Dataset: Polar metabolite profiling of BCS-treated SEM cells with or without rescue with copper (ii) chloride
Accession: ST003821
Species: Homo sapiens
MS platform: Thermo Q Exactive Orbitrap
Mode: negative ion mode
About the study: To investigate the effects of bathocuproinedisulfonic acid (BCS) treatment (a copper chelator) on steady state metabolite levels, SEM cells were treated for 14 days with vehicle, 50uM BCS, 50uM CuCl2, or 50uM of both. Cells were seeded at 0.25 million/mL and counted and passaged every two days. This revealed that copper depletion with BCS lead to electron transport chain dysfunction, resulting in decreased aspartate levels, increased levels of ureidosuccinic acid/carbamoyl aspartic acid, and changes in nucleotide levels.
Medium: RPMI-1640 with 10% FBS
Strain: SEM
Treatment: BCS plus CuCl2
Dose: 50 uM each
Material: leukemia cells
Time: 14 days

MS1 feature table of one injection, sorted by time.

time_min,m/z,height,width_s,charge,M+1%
8.36,404.045,1.8e5,3,-,-
8.36,304.036,1.7e5,15,-,-
8.36,349.058,1.6e5,4,-,-
8.36,332.044,1.5e5,12,-,-
8.36,435.057,1.5e5,12,-,-
8.36,493.064,1.4e5,7,-,-
8.36,213.041,1.3e5,15,-,-
8.36,331.048,1.2e5,6,-,-
8.36,321.063,1.2e5,7,-,-
8.36,330.919,1.2e5,6,-,-
8.36,377.053,1.1e5,12,-,-
8.36,474.984,1.1e5,4,-,-
8.36,230.067,1.1e5,6,-,-
8.36,315.036,1.1e5,16,-,-
8.36,393.981,1.0e5,6,-,-
8.38,403.556,2.8e5,10,-,-
8.38,345.047,1.6e5,9,-,-
8.38,323.043,8.2e5,15,1,15
8.38,333.028,7.0e5,7,-,-
8.38,305.032,6.6e5,15,-,-
8.38,353.036,3.3e5,6,-,-
8.38,283.987,2.6e5,6,-,-
8.38,419.064,2.5e5,6,-,-
8.38,136.863,2.2e5,19,-,-
8.38,350.041,2.2e5,10,-,-
8.38,378.037,1.9e5,6,-,-
8.38,271.046,1.8e5,11,-,-
8.38,407.064,1.7e5,15,-,-
8.38,319.048,1.7e5,6,-,-
8.38,393.085,1.6e5,12,-,-
8.38,361.023,1.6e5,7,-,-
8.38,790.941,1.5e5,13,-,-
8.38,372.971,1.4e5,9,-,-
8.38,465.068,1.2e5,12,-,-
8.38,479.084,1.1e5,9,-,-
8.38,342.045,1.1e5,4,-,-
8.38,315.072,1.1e5,13,-,-
8.40,379.033,6.4e5,7,1,20
8.40,437.074,2.6e5,16,-,-
8.40,321.083,1.8e5,19,-,-
8.41,285.025,2.4e5,15,-,-
8.41,169.016,2.3e5,16,-,-
8.41,145.051,1.9e5,19,-,-
8.41,116.035,1.8e5,22,-,-
8.41,139.023,1.6e5,16,-,-
8.41,245.078,1.5e5,12,-,-
8.41,199.098,1.2e5,12,-,-
8.41,348.055,1.1e5,10,-,-
8.41,404.064,1.1e5,12,-,-
8.41,451.091,1.0e5,12,-,-
8.43,91.022,1.6e6,9,-,-
8.43,351.038,7.6e5,12,-,-
8.43,179.020,3.9e5,22,-,-
8.43,532.996,2.0e5,14,1,33
8.45,316.981,1.6e5,9,-,-
8.45,625.952,1.5e5,15,1,29
8.46,127.004,2.1e6,18,-,-
8.46,593.960,4.8e5,15,1,31
8.46,343.052,3.0e5,15,-,-
8.46,344.978,2.2e5,11,-,-
8.46,201.982,2.0e5,16,-,-
8.46,141.980,1.9e5,15,-,-
8.46,353.009,1.6e5,13,-,-
8.46,180.990,1.4e5,6,-,-
8.46,98.025,1.3e5,13,-,-
8.46,317.088,1.3e5,15,-,-
8.46,303.072,1.2e5,5,-,-
8.46,187.061,1.2e5,9,-,-
8.46,158.127,1.1e5,12,-,-
8.46,185.987,1.1e5,11,-,-
8.46,92.022,1.1e5,12,-,-
8.48,416.947,1.5e5,15,1,12
8.48,166.054,9.3e5,19,-,-
8.48,664.120,3.8e5,8,1,19
8.48,157.014,3.2e5,16,-,-
8.48,255.015,1.9e5,13,-,-
8.48,170.008,1.5e5,13,-,-
8.48,337.022,1.5e5,12,-,-
8.48,169.087,1.3e5,12,-,-
8.48,290.088,1.2e5,9,-,-
8.48,120.999,1.2e5,15,-,-
8.48,229.083,1.0e5,11,-,-
8.51,87.009,2.2e6,30,1,3
8.51,165.020,5.5e5,21,-,-
8.51,172.958,3.2e5,12,-,-
8.51,341.052,2.9e5,9,-,-
8.51,409.079,2.8e5,9,-,-
8.51,123.902,2.0e5,12,-,-
8.51,185.155,1.5e5,13,-,-
8.51,389.074,1.5e5,12,-,-
8.51,259.977,1.5e5,19,-,-
8.51,125.024,1.4e5,11,-,-
8.51,154.947,1.3e5,8,-,-
8.51,198.954,1.3e5,9,-,-
8.51,215.033,1.3e5,12,-,-
8.51,253.057,1.3e5,16,-,-
8.51,233.030,1.2e5,9,-,-
8.51,146.025,1.1e5,10,-,-
8.53,315.057,1.3e5,10,-,-
8.53,237.062,2.1e6,14,-,-
8.53,217.083,2.9e5,9,-,-
8.53,351.074,2.7e5,9,-,-
8.53,144.030,2.6e5,21,-,-
8.53,113.024,1.9e5,13,-,-
8.53,183.013,1.5e5,16,-,-
8.53,159.066,1.4e5,15,-,-
8.53,341.036,1.2e5,8,-,-
8.53,163.077,1.1e5,11,-,-
8.56,346.992,3.8e5,6,1,14
8.56,93.034,3.0e5,21,-,-
8.56,230.986,2.1e5,21,-,-
8.56,163.062,2.1e5,9,-,-
8.56,185.082,1.5e5,21,-,-
8.56,100.985,1.4e5,12,-,-
8.56,222.999,1.3e5,4,-,-
8.58,381.085,7.8e5,6,1,18
8.58,411.095,7.6e5,7,1,16
8.58,353.054,7.5e5,9,1,15
8.58,380.089,1.6e5,5,-,-
8.58,352.057,1.6e5,7,-,-
8.58,167.044,1.2e6,4,-,-
8.58,329.073,4.0e5,12,-,-
8.58,238.065,2.9e5,9,-,-
8.58,157.087,2.3e5,19,-,-
8.58,410.099,1.9e5,6,-,-
8.58,171.066,1.9e5,19,-,-
8.58,108.996,1.8e5,21,-,-
8.58,166.999,1.6e5,6,-,-
8.58,343.068,1.3e5,9,-,-
8.58,74.991,1.2e5,12,-,-
8.58,122.991,1.1e5,13,-,-
8.58,220.147,1.0e5,7,-,-
8.60,351.055,2.4e5,6,-,-
8.60,229.986,1.6e5,15,-,-
8.61,268.018,4.3e5,7,-,-
8.61,286.002,2.4e5,10,-,-
8.61,443.048,1.8e5,7,-,-
8.61,161.046,1.6e5,16,-,-
8.61,110.991,1.4e5,12,-,-
8.61,284.268,1.4e5,133,-,-
8.61,371.088,1.2e5,7,-,-
8.61,405.097,1.1e5,6,-,-
8.63,269.014,1.2e6,37,1,5
8.63,308.099,7.7e5,10,-,-
8.63,361.099,2.9e5,9,-,-
8.63,232.066,2.4e5,10,-,-
8.63,549.084,1.5e5,12,-,-
8.63,236.105,1.5e5,18,-,-
8.65,391.089,3.2e5,12,-,-
8.65,403.110,1.2e5,9,-,-
8.65,513.108,1.2e5,13,-,-
8.66,123.015,8.6e5,47,-,-
8.66,368.089,7.7e5,9,-,-
8.66,258.985,3.0e5,19,-,-
8.66,143.071,2.8e5,307,-,-
8.66,367.069,2.4e5,16,-,-
8.66,161.036,2.3e5,7,-,-
8.66,202.996,2.3e5,4,-,-
8.66,280.983,1.7e5,52,-,-
8.66,241.217,1.5e5,9,-,-
8.66,407.084,1.5e5,3,-,-
8.66,287.041,1.5e5,18,-,-
8.68,339.032,9.5e5,13,1,11
8.68,342.081,6.2e5,12,-,-
8.68,339.108,5.8e5,11,-,-
8.68,339.019,3.5e5,12,-,-
8.68,338.122,2.5e5,13,-,-
8.68,118.051,1.0e6,15,-,-
8.68,541.100,6.8e5,10,1,18
8.68,166.075,5.9e5,10,-,-
8.68,164.016,5.6e5,13,-,-
8.68,124.023,4.7e5,79,-,-
8.68,85.029,4.0e5,7,-,-
8.68,376.128,3.4e5,12,-,-
8.68,101.004,2.8e5,9,-,-
8.68,81.046,2.5e5,22,-,-
8.68,527.103,2.3e5,12,-,-
8.68,233.155,2.1e5,21,-,-
8.68,535.086,2.0e5,12,-,-
8.68,445.120,1.9e5,9,-,-
8.68,431.104,1.7e5,6,-,-
8.68,279.036,1.5e5,9,-,-
8.68,364.119,1.5e5,9,-,-
8.70,355.034,1.9e6,7,1,16
8.70,593.942,3.2e5,15,-,-
8.70,340.060,2.4e5,9,-,-
8.71,187.022,1.5e6,16,-,-
8.71,451.022,1.5e6,9,1,15
8.71,371.019,1.4e6,17,-,-
8.71,309.916,1.3e6,9,1,16
8.71,123.061,9.4e5,10,-,-
8.71,369.046,6.9e5,12,-,-
8.71,84.770,4.5e5,13,-,-
8.71,519.104,4.4e5,9,-,-
8.71,396.024,4.2e5,9,-,-
8.71,397.110,4.2e5,9,-,-
8.71,361.056,4.2e5,9,-,-
8.71,138.986,3.6e5,86,-,-
8.71,165.262,3.4e5,9,-,-
8.71,242.176,2.6e5,4,-,-
